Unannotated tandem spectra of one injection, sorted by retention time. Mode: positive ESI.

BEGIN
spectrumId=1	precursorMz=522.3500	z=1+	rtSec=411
m/z,abundance
104.1070,38
105.1102,11
184.0736,100
185.0773,38
186.0780,22
504.3358,8
522.3463,15
END

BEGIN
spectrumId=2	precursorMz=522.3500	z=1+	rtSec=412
m/z,abundance
184.0958,23
185.0796,7
503.3940,100
504.3116,37
END

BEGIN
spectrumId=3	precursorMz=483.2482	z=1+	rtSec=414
m/z,abundance
104.1069,37
146.9820,21
184.0735,100
185.0772,6
337.2743,12
464.3139,10
483.2488,89
END

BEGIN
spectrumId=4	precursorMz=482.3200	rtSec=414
m/z,abundance
104.1070,11
184.0927,26
464.3272,100
482.3203,4
END

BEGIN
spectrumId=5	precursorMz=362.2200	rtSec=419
m/z,abundance
97.1135,23
99.0380,26
111.0951,9
115.1258,9
117.0763,3
125.1015,5
133.1482,4
137.1397,5
157.1023,15
177.1841,4
215.1418,6
232.2310,4
245.2538,3
260.2438,4
287.1494,5
288.3598,5
303.2484,3
305.2547,3
307.2378,7
311.3215,3
315.9968,4
317.2389,4
327.2688,8
343.3063,12
344.4090,35
345.2064,100
END

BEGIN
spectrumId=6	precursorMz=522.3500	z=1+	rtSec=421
m/z,abundance
104.1068,44
105.1101,15
184.0734,100
185.0771,39
186.0778,30
461.2032,3
504.3353,11
522.3457,25
END

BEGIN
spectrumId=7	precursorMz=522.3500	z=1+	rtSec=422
m/z,abundance
184.0927,16
185.0851,6
186.0804,5
461.2008,4
486.4773,3
502.4976,4
503.7106,5
504.4081,100
END

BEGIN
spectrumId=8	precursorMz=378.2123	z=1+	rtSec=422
m/z,abundance
99.0562,58
101.1346,21
113.0638,37
115.1341,23
123.1545,20
124.1261,10
133.1302,6
137.0802,7
141.1601,31
142.0359,8
157.0701,24
165.1564,7
171.1354,7
179.1832,5
191.1724,6
195.0820,6
231.2593,7
248.1931,36
276.3197,6
281.1143,5
290.2502,11
318.1610,9
332.3172,6
334.0743,6
343.2295,12
359.3251,10
360.2918,100
361.1613,69
END

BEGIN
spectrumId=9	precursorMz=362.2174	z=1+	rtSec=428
m/z,abundance
97.1196,16
99.0288,19
101.1298,9
111.0854,7
113.0991,10
115.0579,8
123.1513,8
125.1403,5
137.1608,3
139.1144,3
157.0432,13
181.1228,3
215.2025,6
221.2576,3
232.1595,5
271.1925,3
274.3129,3
284.9810,8
291.1460,3
295.1847,3
302.2552,4
307.1817,3
326.2642,5
327.2545,8
343.2560,4
344.3364,32
345.1479,75
362.2212,100
END

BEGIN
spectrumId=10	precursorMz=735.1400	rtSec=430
m/z,abundance
686.0719,12
716.6496,3
718.1504,100
END

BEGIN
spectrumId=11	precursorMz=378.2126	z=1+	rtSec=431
m/z,abundance
82.9578,12
85.1045,12
97.1024,47
99.1113,58
101.1069,36
111.1530,17
113.1023,25
115.1188,52
123.1273,29
137.1459,12
142.1184,13
157.1032,50
159.1759,9
169.2032,9
171.1934,11
195.1236,10
231.2163,14
248.1624,35
289.2413,10
318.1436,14
332.3015,11
336.3593,11
342.3123,19
343.2090,27
359.3544,13
360.3174,100
361.2386,83
369.3053,11
END

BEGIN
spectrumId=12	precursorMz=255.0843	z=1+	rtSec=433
m/z,abundance
113.1173,3
123.1105,7
125.0095,6
167.0670,12
177.1675,3
181.1269,5
183.1603,4
191.1643,5
195.1932,64
197.1471,8
199.0583,5
209.1633,28
213.1294,9
219.0919,29
227.1475,6
237.1783,100
END

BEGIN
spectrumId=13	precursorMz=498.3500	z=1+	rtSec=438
m/z,abundance
104.1069,4
184.0735,100
185.0771,41
186.0779,32
480.3356,3
END

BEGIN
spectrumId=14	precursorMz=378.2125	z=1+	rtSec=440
m/z,abundance
97.0599,46
99.0585,64
101.1368,23
111.1412,17
113.0812,43
115.0839,46
123.1473,26
125.0850,15
137.1607,18
141.1441,27
142.1821,12
155.1874,13
157.0780,36
171.0824,10
195.0251,24
231.1600,23
248.1582,33
290.2877,11
301.3761,11
304.1651,10
318.1662,23
320.3984,9
343.1926,26
358.3437,9
360.1292,100
361.2051,93
368.8068,9
369.4197,9
END

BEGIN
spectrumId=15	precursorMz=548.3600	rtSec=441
m/z,abundance
184.0418,24
185.0577,9
186.0432,3
528.3410,4
529.3858,65
530.3575,100
531.3340,5
END

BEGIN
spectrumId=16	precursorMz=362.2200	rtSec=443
m/z,abundance
99.1036,25
109.1045,5
111.1380,6
113.0598,15
115.0904,8
123.1160,9
141.0832,6
157.0922,10
181.1512,6
215.1869,6
232.2756,8
243.2690,7
267.9453,5
274.3054,3
284.7331,3
285.3445,3
302.3101,4
304.2565,4
305.1863,3
311.2388,3
317.2373,4
320.3120,4
327.2711,9
334.3549,3
343.3775,5
344.3959,38
345.2383,100
END

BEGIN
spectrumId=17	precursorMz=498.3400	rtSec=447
m/z,abundance
104.1069,15
105.1102,5
184.0736,100
185.0771,39
186.0778,28
480.3370,6
498.3452,22
END

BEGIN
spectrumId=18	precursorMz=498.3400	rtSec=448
m/z,abundance
184.0409,46
185.0516,20
186.0678,15
438.3172,4
463.3762,4
478.3866,4
479.3760,14
480.3928,100
481.3505,28
END

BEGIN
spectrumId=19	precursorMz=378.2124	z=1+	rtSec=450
m/z,abundance
97.0791,13
99.0851,25
111.0660,16
113.1381,22
125.1354,4
137.1591,6
141.9917,4
154.9970,8
157.1387,21
165.1175,5
191.0390,4
195.1831,5
196.2176,4
227.2222,5
231.2149,5
248.1206,21
275.2053,5
290.2046,4
315.2499,7
318.2472,11
320.9514,44
322.0335,100
333.9116,6
342.3608,8
343.2298,6
359.3749,7
360.3105,53
361.2208,40
END

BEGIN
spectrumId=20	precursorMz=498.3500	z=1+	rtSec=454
m/z,abundance
104.1069,42
105.1101,14
184.0734,100
185.0771,38
186.0778,26
480.3350,11
498.3452,24
END

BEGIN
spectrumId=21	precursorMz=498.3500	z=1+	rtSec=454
m/z,abundance
104.1115,8
105.0876,4
184.1112,31
185.1020,12
186.0765,4
478.3681,4
479.4208,100
480.3740,69
END

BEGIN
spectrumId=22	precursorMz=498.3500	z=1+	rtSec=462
m/z,abundance
104.1068,46
105.1102,14
184.0735,100
185.0771,39
186.0777,29
480.3353,12
498.3457,28
END

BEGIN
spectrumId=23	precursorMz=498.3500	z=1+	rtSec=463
m/z,abundance
104.0968,7
105.1333,3
184.0642,24
185.0893,10
186.1385,5
478.3714,4
479.4249,50
480.3947,100
END

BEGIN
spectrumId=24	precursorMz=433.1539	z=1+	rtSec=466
m/z,abundance
215.2042,10
223.0234,7
244.9810,11
271.2412,11
279.0687,26
280.1461,4
320.9988,28
335.1667,58
373.3240,4
375.3033,4
377.0795,100
387.3717,5
388.8681,3
397.3130,6
415.4016,40
416.3200,20
END

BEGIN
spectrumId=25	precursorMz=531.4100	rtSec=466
m/z,abundance
104.1069,45
105.1101,14
184.0735,100
185.0771,36
186.0778,22
512.3923,6
513.3953,15
531.4058,52
END

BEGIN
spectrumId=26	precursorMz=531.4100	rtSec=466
m/z,abundance
184.0872,34
185.0829,10
186.0584,5
512.4561,86
513.4332,100
END

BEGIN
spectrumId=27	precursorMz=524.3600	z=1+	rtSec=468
m/z,abundance
184.0780,26
185.0605,11
186.0747,5
504.3840,4
505.4456,51
506.3829,100
END

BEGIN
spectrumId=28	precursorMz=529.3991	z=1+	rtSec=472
m/z,abundance
104.1069,41
105.1101,9
184.0735,100
185.0771,22
512.3927,10
END

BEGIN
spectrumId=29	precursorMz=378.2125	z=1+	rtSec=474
m/z,abundance
95.0505,12
97.0158,37
99.0421,44
101.1158,25
108.9954,10
111.1420,26
113.0431,43
115.1288,45
123.0285,19
125.1453,11
141.0607,22
142.0764,9
155.1915,15
157.0952,49
195.1951,26
196.1606,12
248.1021,29
264.1191,7
289.2283,7
318.2656,16
320.1719,8
332.3406,16
342.3011,9
343.1716,17
347.8755,7
359.3433,18
360.2764,100
361.1679,68
END

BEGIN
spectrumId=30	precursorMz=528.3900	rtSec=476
m/z,abundance
104.1069,51
184.0735,100
510.3834,16
528.3936,45
END

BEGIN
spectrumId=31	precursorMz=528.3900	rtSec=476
m/z,abundance
184.0417,22
493.1100,3
510.4051,100
511.3066,13
END

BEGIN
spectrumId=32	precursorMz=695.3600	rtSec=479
m/z,abundance
269.0784,7
309.0203,6
361.2894,6
363.4007,5
379.2335,7
393.3142,8
407.2291,9
444.2394,7
463.4247,5
465.3452,8
481.2469,7
493.3428,9
495.4843,9
505.3837,8
521.3061,7
565.3060,27
581.2437,11
583.7076,7
607.5439,6
619.5771,7
621.5563,9
634.3699,12
635.4928,16
637.3400,14
676.2373,11
677.8057,100
678.5117,39
686.7327,82
END

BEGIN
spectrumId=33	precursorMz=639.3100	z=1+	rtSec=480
m/z,abundance
393.0865,4
394.0902,8
395.0927,8
526.1839,14
527.1866,31
582.2461,21
583.2493,100
639.3123,15
END

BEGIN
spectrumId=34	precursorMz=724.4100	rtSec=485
m/z,abundance
184.1743,9
216.0673,15
298.2074,10
375.8318,11
385.3599,6
432.8315,14
467.5098,9
476.3817,36
485.3679,5
499.4414,7
517.4016,62
533.4100,26
574.4585,100
581.3893,7
585.5405,5
594.5473,4
618.0494,65
659.0238,12
663.2477,10
664.2710,10
665.4653,9
675.0223,45
689.6190,10
690.6104,5
705.3937,7
706.5755,25
707.5224,23
716.1058,11
END

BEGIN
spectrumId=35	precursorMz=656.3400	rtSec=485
m/z,abundance
526.3149,4
595.3531,3
596.4297,5
597.3293,6
621.3156,6
638.5886,14
639.3637,100
END

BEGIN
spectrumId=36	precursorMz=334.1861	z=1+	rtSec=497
m/z,abundance
97.0860,35
99.1363,12
101.1054,32
111.0881,22
113.1056,23
115.0687,28
123.1594,26
125.1536,8
131.1321,8
141.1147,9
149.1596,8
153.1792,7
157.0952,21
167.1021,12
169.1426,21
171.1334,33
187.2195,9
204.1994,13
215.1451,17
243.1075,9
267.3243,7
274.2328,17
276.2083,9
288.3605,8
290.2053,8
299.0583,27
316.2175,83
317.2624,100
END

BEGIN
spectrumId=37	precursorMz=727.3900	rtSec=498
m/z,abundance
123.0415,13
137.0573,6
181.0836,5
184.0743,7
195.0984,5
237.1098,6
251.1243,4
253.1045,4
369.1829,11
557.2032,6
613.2683,35
669.3315,100
727.3845,27
END

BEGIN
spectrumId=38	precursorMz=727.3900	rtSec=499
m/z,abundance
597.4308,4
667.3755,5
669.3644,100
709.5229,6
END

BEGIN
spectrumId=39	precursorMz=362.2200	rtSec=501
m/z,abundance
95.1097,4
97.1036,14
98.9989,17
111.0355,5
113.0597,15
115.1522,7
123.0890,8
141.1171,3
151.1234,4
157.0506,15
181.1827,6
215.0067,4
232.2551,8
243.3016,6
260.1767,4
295.1464,4
299.2122,4
301.0964,4
302.2469,7
303.3067,42
318.1378,3
320.2099,5
321.1609,4
327.1520,9
343.1350,6
344.2286,31
345.1469,100
347.1927,4
END

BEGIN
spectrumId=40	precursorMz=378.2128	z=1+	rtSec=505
m/z,abundance
95.0751,6
97.1250,9
99.0827,16
101.1133,6
109.0693,3
111.1070,5
113.1339,9
115.1056,13
123.1227,6
137.0856,6
139.0908,4
141.1426,5
142.1567,3
157.1339,8
231.0041,3
248.1979,13
318.1776,13
319.2311,100
320.3120,5
336.1960,3
343.1970,8
361.2162,19
END

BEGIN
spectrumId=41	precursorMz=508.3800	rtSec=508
m/z,abundance
104.1019,100
123.0622,4
157.1888,4
181.0732,3
184.1492,8
378.2382,5
391.3293,3
420.4190,3
431.3879,3
448.3092,4
449.3138,9
450.3159,4
462.4922,4
472.4402,4
473.3788,4
489.5395,16
490.4301,33
491.2528,11
END

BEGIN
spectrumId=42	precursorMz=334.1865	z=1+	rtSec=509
m/z,abundance
101.1064,30
109.0499,17
111.0757,9
113.1374,19
123.1332,11
131.1089,13
137.1352,6
141.1108,10
149.1471,17
151.1054,5
157.1609,14
159.1199,5
167.1891,20
169.1033,35
171.1308,24
203.2104,8
204.1538,7
215.1661,11
233.1998,5
243.1163,5
246.2894,8
259.1795,7
267.2185,6
274.1872,14
299.2216,12
306.1743,7
316.2238,59
317.2174,100
END

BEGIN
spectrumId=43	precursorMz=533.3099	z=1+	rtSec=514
m/z,abundance
271.0522,4
291.2152,7
293.3583,5
309.0384,5
343.3055,5
345.1691,7
377.4021,4
397.2472,5
403.2580,20
417.3554,5
445.4120,13
456.3567,4
457.3699,5
459.3318,7
471.5264,9
473.3982,40
475.4279,11
487.5269,8
488.5687,4
489.4929,8
493.0290,5
497.3491,15
498.2938,10
514.5807,9
515.4406,100
516.3136,27
524.8976,54
527.4193,5
END

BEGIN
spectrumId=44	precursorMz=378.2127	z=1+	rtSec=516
m/z,abundance
85.0792,17
95.0546,12
98.9959,48
101.1383,22
111.1147,25
115.0726,43
117.0675,9
121.1390,10
123.0937,29
131.1376,9
139.1818,10
141.0685,22
142.1562,16
155.1459,10
157.1239,41
171.1890,15
195.0840,12
231.1631,9
248.1451,36
311.1738,9
318.2780,29
319.1818,24
327.2524,12
332.3772,12
342.2587,9
343.2132,17
360.2554,100
361.2313,93
END

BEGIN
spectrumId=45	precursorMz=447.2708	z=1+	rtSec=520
m/z,abundance
101.1403,8
109.0303,14
113.0251,13
115.1513,16
123.0751,14
125.1307,8
131.1232,7
141.0867,30
157.1781,12
169.0826,26
171.2163,7
187.1252,9
204.1320,13
289.2873,16
290.1667,23
308.1586,8
318.2513,38
371.2594,13
381.3640,7
385.3370,8
388.3322,11
390.3873,8
403.1097,25
412.4415,8
413.2118,28
429.4224,14
430.4596,73
431.3416,100
END

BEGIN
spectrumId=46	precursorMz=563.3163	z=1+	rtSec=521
m/z,abundance
277.2086,6
283.1816,6
307.2151,6
375.1107,8
389.2605,9
393.0971,5
403.2533,8
405.3754,8
419.3441,6
433.2031,14
449.3127,7
461.1687,6
463.3852,11
475.2350,10
487.3818,6
489.2953,6
501.3801,6
503.3318,35
505.1578,26
517.6138,6
519.2965,8
527.3860,15
528.3278,12
544.4946,32
545.4297,100
546.2771,22
553.8018,7
554.6675,15
END

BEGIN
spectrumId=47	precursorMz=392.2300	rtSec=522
m/z,abundance
97.0555,19
99.0768,16
101.1389,11
111.0466,9
113.0380,26
115.1525,13
123.0627,15
137.1175,7
141.1407,9
149.1653,20
150.1396,9
157.0192,31
167.1006,9
171.0723,9
195.1087,10
262.1714,13
279.1554,16
280.2398,20
329.2816,9
332.2484,13
334.1804,9
341.2320,9
346.2898,7
348.1767,8
357.1830,31
373.4060,20
374.2686,93
375.1957,100
END

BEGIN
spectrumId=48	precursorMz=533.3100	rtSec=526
m/z,abundance
255.2574,5
293.3208,5
327.2375,5
361.2522,4
375.2554,6
391.2414,4
403.3186,14
419.3200,6
433.1743,7
435.3840,5
445.3398,15
456.4118,4
457.3998,5
459.2765,6
471.3145,5
473.2722,25
473.9992,12
475.2151,18
487.3728,10
489.3865,6
493.0585,5
497.3552,13
498.3004,12
514.7153,12
515.4376,100
516.3084,32
524.2580,6
524.9586,36
END

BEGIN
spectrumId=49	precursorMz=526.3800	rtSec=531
m/z,abundance
184.1034,74
185.0904,32
186.1071,20
506.4932,4
507.4480,22
508.4406,100
509.4162,10
END

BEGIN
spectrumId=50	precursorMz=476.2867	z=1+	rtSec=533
m/z,abundance
123.0897,5
249.1933,3
291.2600,3
307.2221,3
321.2848,3
345.2908,4
347.1879,5
363.3282,6
377.2924,4
389.3154,7
403.2447,4
415.3824,3
417.4047,18
419.0801,14
420.0304,3
421.2335,5
431.3558,8
440.5204,3
441.4145,23
442.2360,5
449.4664,3
458.5132,21
459.3835,100
460.3467,35
468.6614,5
END

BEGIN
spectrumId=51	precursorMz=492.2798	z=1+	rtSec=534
m/z,abundance
109.1278,6
111.0427,7
113.0720,17
123.0932,11
139.1082,5
141.1694,7
155.1493,5
157.1355,13
169.1431,5
362.0886,22
403.4760,6
404.3614,5
415.3833,7
432.1588,24
433.4680,5
434.4177,9
439.4536,5
446.4103,5
447.5119,11
448.3452,5
456.1263,9
457.2571,28
462.3537,6
473.4431,22
474.4103,100
475.2585,50
483.3465,13
483.9664,17
END

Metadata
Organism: Homo sapiens
MS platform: LTQ Velos ETD
Material: blood plasma
Clinical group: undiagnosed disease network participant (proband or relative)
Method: LC-MS/MS lipidomics, positive mode
Data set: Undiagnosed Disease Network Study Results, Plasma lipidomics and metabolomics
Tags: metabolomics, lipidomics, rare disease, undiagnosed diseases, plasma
